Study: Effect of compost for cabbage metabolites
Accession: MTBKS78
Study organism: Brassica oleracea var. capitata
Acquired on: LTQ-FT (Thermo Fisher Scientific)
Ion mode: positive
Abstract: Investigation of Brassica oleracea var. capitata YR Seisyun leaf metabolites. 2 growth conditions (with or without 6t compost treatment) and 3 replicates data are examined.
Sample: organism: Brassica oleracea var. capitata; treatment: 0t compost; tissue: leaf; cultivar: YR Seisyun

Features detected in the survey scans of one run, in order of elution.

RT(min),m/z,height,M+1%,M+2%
21.66,360.149,6.3e3,-,-
21.66,381.026,6.3e3,-,-
21.70,811.401,2.3e4,-,-
21.70,609.234,7.4e3,-,-
21.73,1147.755,1.8e4,-,-
21.73,1123.600,6.6e3,-,-
21.77,382.029,2.1e4,-,-
21.77,249.206,1.8e4,-,-
21.77,541.281,1.8e4,-,-
21.81,610.305,9.0e3,-,-
21.84,308.000,1.5e4,-,-
21.84,1121.730,1.1e4,-,-
21.84,559.363,1.0e4,-,-
21.84,143.118,9.0e3,-,-
21.94,610.274,1.8e4,-,-
21.94,812.420,1.3e4,-,-
21.94,324.207,1.0e4,-,-
21.94,142.097,9.9e3,-,-
21.94,1101.762,6.2e3,-,-
21.97,189.019,9.2e3,-,-
22.01,188.021,8.7e3,-,-
22.01,304.646,8.3e3,-,-
22.05,610.295,1.5e4,-,-
22.05,249.206,1.3e4,-,-
22.05,380.039,1.1e4,-,-
22.05,810.954,9.5e3,-,-
22.08,1119.649,1.3e4,-,-
22.08,189.017,1.1e4,-,-
22.08,235.173,5.9e3,-,-
22.08,376.013,5.7e3,-,-
22.08,377.892,4.2e3,-,-
22.14,540.946,3.9e4,-,-
22.14,188.020,1.3e4,-,-
22.14,818.396,6.7e3,-,-
22.14,376.021,6.2e3,-,-
22.17,811.919,3.4e4,-,-
22.17,224.182,5.2e3,-,-
22.24,164.018,1.4e4,-,-
22.24,164.020,1.3e4,-,-
22.24,309.997,1.2e4,-,-
22.24,223.490,7.0e3,-,-
22.27,224.185,1.6e4,-,-
22.27,377.032,1.3e4,-,-
22.27,189.018,1.1e4,-,-
22.30,117.589,1.1e4,-,-
22.30,1123.605,5.8e3,-,-
22.35,249.206,1.6e4,-,-
22.35,195.088,9.1e3,-,-
22.35,379.043,7.3e3,-,-
22.35,540.927,7.0e3,-,-
22.39,294.264,1.1e4,-,-
22.39,1104.705,9.0e3,-,-
22.46,381.035,2.9e4,-,-
22.46,697.202,1.5e4,-,-
22.46,405.201,6.3e3,-,-
22.46,236.177,5.5e3,-,-
22.50,224.185,1.9e4,-,-
22.50,727.362,1.1e4,-,-
22.50,304.645,7.7e3,-,-
22.50,378.017,5.0e3,-,-
22.50,117.591,4.2e3,-,-
22.53,540.593,7.3e3,-,-
22.59,188.016,1.8e4,-,-
22.59,324.207,1.1e4,-,-
22.62,381.035,2.4e4,-,-
22.62,493.117,2.0e4,-,-
22.66,495.114,2.2e4,-,-
22.66,497.111,9.3e3,-,-
22.74,266.233,3.1e4,-,-
22.74,117.590,1.3e4,-,-
22.74,235.173,7.2e3,-,-
22.77,869.271,1.7e4,-,-
22.80,1139.651,1.7e4,-,-
22.83,376.042,3.9e4,-,-
22.83,551.853,2.0e4,-,-
22.83,224.185,1.6e4,-,-
22.83,223.490,1.2e4,-,-
22.83,812.417,1.1e4,-,-
22.87,188.020,1.6e4,-,-
22.90,411.138,3.6e4,-,-
22.90,394.112,3.3e4,-,-
22.90,962.959,2.0e4,89,-
22.90,249.206,1.7e4,-,-
22.90,914.318,1.5e4,88,-
22.90,1123.598,1.2e4,-,-
22.94,500.177,2.1e4,-,-
22.94,351.154,1.8e4,-,-
22.94,153.047,1.3e4,-,-
22.94,188.021,8.3e3,-,-
22.97,306.102,2.0e4,-,-
22.97,681.128,1.7e4,-,-
22.97,394.103,9.1e3,-,-
22.97,239.212,7.0e3,-,-
23.00,320.112,3.7e4,-,-
23.00,142.097,1.0e4,-,-
23.00,117.590,9.2e3,-,-
23.03,405.447,8.1e3,-,-
23.03,249.201,5.6e3,-,-
23.06,249.206,1.4e4,-,-
23.06,189.018,9.6e3,-,-
23.06,405.209,6.9e3,-,-
23.10,355.149,2.5e4,-,-
23.10,635.271,1.3e4,-,-
23.13,224.185,1.7e4,-,-
23.22,726.360,1.9e4,-,-
23.22,304.646,1.0e4,-,-
23.22,1123.720,7.6e3,-,-
23.22,378.017,6.9e3,-,-
23.25,781.276,2.2e4,-,-
23.25,142.097,1.0e4,-,-
23.28,532.166,3.1e4,-,-
23.28,531.135,1.6e4,-,-
23.31,265.580,3.6e4,-,-
23.31,1188.031,3.3e4,-,-
23.31,532.183,3.2e4,-,-
23.31,265.590,2.1e4,-,-
23.31,265.582,2.1e4,-,-
23.31,773.288,2.0e4,-,-
23.31,610.211,1.8e4,-,-
23.34,380.039,1.6e4,-,-
23.37,353.133,3.3e4,-,-
23.37,391.041,2.8e4,-,-
23.37,336.107,2.8e4,-,-
23.37,224.185,1.8e4,-,-
23.42,391.035,2.4e4,-,-
23.42,1000.322,1.3e4,-,-
23.46,612.208,1.9e4,-,-
23.46,117.590,1.0e4,-,-
23.46,188.021,9.6e3,-,-
23.46,609.234,6.0e3,-,-
23.49,381.035,2.3e4,-,-
23.49,382.029,2.0e4,-,-
23.49,223.492,1.2e4,-,-
23.53,610.296,1.1e4,-,-
23.56,541.280,1.8e4,-,-
23.59,475.181,3.5e4,-,-
23.59,382.029,2.0e4,-,-
23.59,235.185,1.2e4,-,-
23.59,1119.657,1.0e4,-,-
23.59,304.645,7.8e3,-,-
23.59,1123.722,6.8e3,-,-
23.64,742.219,3.6e4,-,-
23.64,249.206,1.8e4,-,-
23.64,810.955,8.2e3,-,-
23.64,267.236,7.7e3,-,-
23.67,309.997,1.2e4,-,-
23.67,199.029,1.1e4,-,-
23.71,811.901,1.4e4,-,-
23.71,610.305,7.7e3,-,-
23.74,381.035,2.7e4,-,-
23.74,512.233,2.2e4,-,-
23.74,723.212,2.1e4,-,-
23.74,405.208,8.4e3,-,-
23.74,405.459,7.2e3,-,-
23.78,239.212,7.5e3,-,-
23.82,294.263,6.3e3,-,-
23.82,811.438,5.6e3,-,-
23.87,224.185,2.3e4,-,-
23.87,727.363,9.2e3,-,-
23.90,1495.807,1.6e4,-,-
23.90,657.265,6.5e3,-,-
23.94,324.206,5.8e3,-,-
23.98,189.019,7.4e3,-,-
24.02,189.018,1.1e4,-,-
24.02,377.047,5.0e3,-,-
24.05,551.351,2.2e4,-,-
24.05,405.060,1.9e4,-,-
24.05,249.206,1.5e4,-,-
24.05,188.021,8.5e3,-,-
24.11,304.645,7.4e3,-,-
24.11,143.118,6.6e3,-,-
24.14,223.493,1.6e4,-,-
24.14,142.097,1.2e4,-,-
24.18,224.185,1.4e4,-,-
24.18,189.019,8.3e3,-,-
24.18,376.020,6.9e3,-,-
24.18,235.186,5.3e3,-,-
24.21,381.035,2.9e4,-,-
24.21,474.233,2.2e4,-,-
24.21,198.185,1.3e4,-,-
24.21,309.997,1.3e4,-,-
24.21,117.590,1.0e4,-,-
24.21,1118.765,9.3e3,-,-
24.21,1123.598,8.7e3,-,-
24.21,540.622,5.8e3,-,-
24.25,609.291,4.0e4,-,-
24.25,308.000,1.8e4,-,-
24.29,1144.385,3.0e4,65,-
24.29,249.206,1.8e4,-,-
24.29,324.206,7.5e3,-,-
24.29,903.240,7.0e3,-,-
24.29,610.305,6.4e3,-,-
24.34,405.209,1.1e4,-,-
24.34,818.370,7.4e3,-,-
24.38,811.878,1.3e4,-,-
24.38,1132.737,1.0e4,-,-
24.38,834.408,6.6e3,-,-
24.41,1118.795,8.1e3,-,-
24.41,1103.611,5.5e3,-,-
24.45,1147.754,1.5e4,-,-
24.45,189.015,1.3e4,-,-
24.45,199.029,1.1e4,-,-
24.45,727.362,1.0e4,-,-
24.45,609.234,8.7e3,-,-
24.45,224.012,8.1e3,-,-
24.52,457.290,3.6e4,-,-
24.52,304.636,1.1e4,-,-
24.57,382.029,1.7e4,-,-
24.57,391.284,1.0e4,-,-
24.57,811.439,8.1e3,-,-
24.61,612.288,8.4e3,-,-
24.61,143.118,7.3e3,-,-
24.61,235.173,6.8e3,-,-
24.61,266.235,5.4e3,-,-
24.64,611.263,7.6e3,-,-
24.68,812.415,1.1e4,-,-
24.68,294.264,9.8e3,-,-
24.68,304.646,8.9e3,-,-
24.68,1102.620,7.5e3,-,-
24.71,266.227,8.9e3,-,-
24.75,223.494,1.0e4,-,-
24.80,224.185,1.6e4,-,-
24.84,1146.753,2.0e4,-,-
24.84,382.029,1.9e4,-,-
24.84,405.201,9.0e3,-,-
24.88,610.274,2.0e4,-,-
24.88,607.265,1.5e4,-,-
24.88,189.018,1.1e4,-,-
24.88,811.876,7.0e3,-,-
24.91,381.035,2.9e4,-,-
24.91,249.206,2.0e4,-,-
24.91,195.087,1.2e4,-,-
24.91,223.496,1.1e4,-,-
24.95,526.142,3.7e4,-,-
24.95,142.097,1.0e4,-,-
24.99,541.281,3.0e4,-,-
24.99,608.136,2.1e4,-,-
24.99,188.016,2.1e4,-,-
25.04,224.186,1.7e4,-,-
25.04,540.938,6.6e3,-,-
25.04,376.021,5.8e3,-,-
25.15,308.000,1.4e4,-,-
25.15,198.185,1.1e4,-,-
25.18,528.625,2.3e4,-,-
25.18,188.019,1.9e4,-,-
25.18,142.097,1.3e4,-,-
25.18,1118.764,9.8e3,-,-
25.18,241.074,5.0e3,-,-
25.21,368.605,3.8e4,-,-
25.21,368.615,3.7e4,-,-
25.21,368.609,2.6e4,-,-
25.21,224.185,1.7e4,-,-
25.21,368.623,1.4e4,-,-
25.21,611.214,8.1e3,-,-
25.30,551.853,1.8e4,-,-
25.30,811.903,8.3e3,-,-
25.33,677.207,2.5e4,-,-
25.33,612.208,2.0e4,-,-
25.33,641.270,1.8e4,-,-
25.33,380.040,1.1e4,-,-
25.33,405.208,8.6e3,-,-
25.33,610.305,7.9e3,-,-
25.33,379.043,7.9e3,-,-
25.33,811.440,7.8e3,-,-
25.37,405.196,1.4e4,-,-
25.40,470.356,2.7e4,-,-
25.44,267.235,7.5e3,-,-
25.44,1119.770,7.1e3,-,-
25.49,405.208,7.0e3,-,-
25.49,1132.739,6.6e3,-,-
25.53,707.203,3.4e4,-,-
25.53,948.256,2.9e4,-,-
25.53,188.020,1.3e4,-,-
25.53,810.453,1.2e4,-,-
25.56,541.280,2.0e4,-,-
25.56,353.601,1.6e4,-,-
25.59,493.117,1.8e4,-,-
25.63,249.206,1.5e4,-,-
25.63,737.212,1.3e4,-,-
25.63,199.029,1.0e4,-,-
25.66,459.306,2.8e4,-,-
25.66,380.036,1.3e4,-,-
25.66,1123.599,9.2e3,-,-
25.72,304.636,1.4e4,-,-
25.72,738.196,9.9e3,-,-
25.79,811.902,1.5e4,-,-
25.79,469.339,1.0e4,-,-
25.79,559.363,9.6e3,-,-
25.83,610.296,1.5e4,-,-
25.83,223.497,1.0e4,-,-
25.90,382.029,2.0e4,-,-
25.90,249.206,1.4e4,-,-
25.95,189.017,1.0e4,-,-
25.95,834.406,8.7e3,-,-
25.99,533.065,3.5e4,-,-
25.99,611.277,9.4e3,-,-
25.99,811.439,7.6e3,-,-
25.99,378.017,7.6e3,-,-
25.99,377.046,6.2e3,-,-
26.02,540.593,9.9e3,-,-
26.02,381.025,4.7e3,-,-
26.06,948.312,2.2e4,-,-
26.06,540.937,1.1e4,-,-
26.06,223.500,1.1e4,-,-
26.13,304.634,2.1e4,-,-
26.13,249.206,2.0e4,-,-
26.19,142.097,9.8e3,-,-
26.19,1104.707,8.4e3,-,-
26.23,304.644,1.3e4,-,-
26.23,223.494,1.1e4,-,-
26.23,304.646,9.3e3,-,-
26.26,430.170,3.6e4,-,-
26.26,381.035,2.8e4,-,-
26.26,1123.719,6.2e3,-,-
26.30,611.263,7.3e3,-,-
26.33,541.281,2.2e4,-,-
26.33,1101.733,9.9e3,-,-
26.37,609.233,8.6e3,-,-
26.37,469.347,8.4e3,-,-
26.37,540.927,6.8e3,-,-
26.42,224.185,2.9e4,-,-
26.42,551.853,1.9e4,-,-
26.42,199.029,1.2e4,-,-
26.42,405.208,9.0e3,-,-
26.49,224.186,3.8e4,-,-
26.49,812.418,1.2e4,-,-
26.49,1102.621,1.1e4,-,-
26.49,811.439,8.2e3,-,-
26.49,811.879,8.1e3,-,-
26.49,224.182,6.6e3,-,-
26.53,308.000,1.5e4,-,-
26.53,378.016,6.3e3,-,-
26.56,188.019,2.0e4,-,-
26.60,249.206,1.9e4,-,-
26.60,309.997,1.3e4,-,-
26.60,241.074,1.2e4,-,-
26.60,391.284,6.9e3,-,-
26.65,382.029,2.2e4,-,-
26.65,380.038,1.4e4,-,-
26.69,737.194,3.5e4,-,-
26.69,189.017,1.2e4,-,-
26.74,737.212,1.5e4,-,-
26.74,540.593,1.0e4,-,-
26.74,142.097,9.9e3,-,-
26.74,190.014,5.5e3,-,-
26.78,188.020,1.4e4,-,-
26.78,117.590,1.2e4,-,-
26.78,1104.704,9.4e3,-,-
26.85,199.029,1.3e4,-,-
26.97,381.035,2.7e4,-,-
26.97,324.207,1.0e4,-,-
27.01,810.954,9.7e3,-,-
27.01,726.325,6.9e3,-,-
27.01,611.263,6.0e3,-,-
27.05,612.289,1.1e4,-,-
27.05,1118.795,8.2e3,-,-
27.08,1123.597,1.2e4,-,-
27.08,1101.734,7.8e3,-,-
27.08,540.927,6.9e3,-,-
27.08,469.360,6.2e3,-,-
27.12,117.590,1.1e4,-,-
27.15,381.035,2.7e4,-,-
27.15,559.363,9.8e3,-,-
27.21,811.903,1.4e4,-,-
27.21,540.593,7.1e3,-,-
27.24,380.037,1.5e4,-,-
27.28,811.877,9.2e3,-,-
27.32,117.590,1.0e4,-,-
27.35,382.029,2.5e4,-,-
27.35,249.206,1.8e4,-,-
27.35,610.295,1.4e4,-,-
27.35,198.185,1.1e4,-,-
27.35,142.097,1.1e4,-,-
27.35,223.499,7.2e3,-,-
27.39,199.029,1.2e4,-,-
27.39,188.021,8.3e3,-,-
27.39,1118.764,8.1e3,-,-
27.39,241.074,7.7e3,-,-
27.44,381.035,2.8e4,-,-
27.44,737.228,2.3e4,-,-
27.44,818.897,6.0e3,-,-
27.48,612.289,8.8e3,-,-
27.52,188.021,1.1e4,-,-
27.55,610.274,2.1e4,-,-
27.55,382.029,2.0e4,-,-
27.59,195.088,7.5e3,-,-
27.62,378.017,8.9e3,-,-
27.67,843.453,1.1e4,-,-
27.67,610.305,9.2e3,-,-
27.67,381.027,6.6e3,-,-
27.71,405.196,1.3e4,-,-
27.71,142.097,1.2e4,-,-
27.71,223.504,1.1e4,-,-
27.71,1147.754,1.1e4,-,-
27.74,811.401,3.7e4,-,-
27.74,376.021,7.3e3,-,-
27.74,540.927,6.9e3,-,-
27.74,224.012,6.6e3,-,-
27.78,1104.703,1.2e4,-,-
27.78,1102.620,9.5e3,-,-
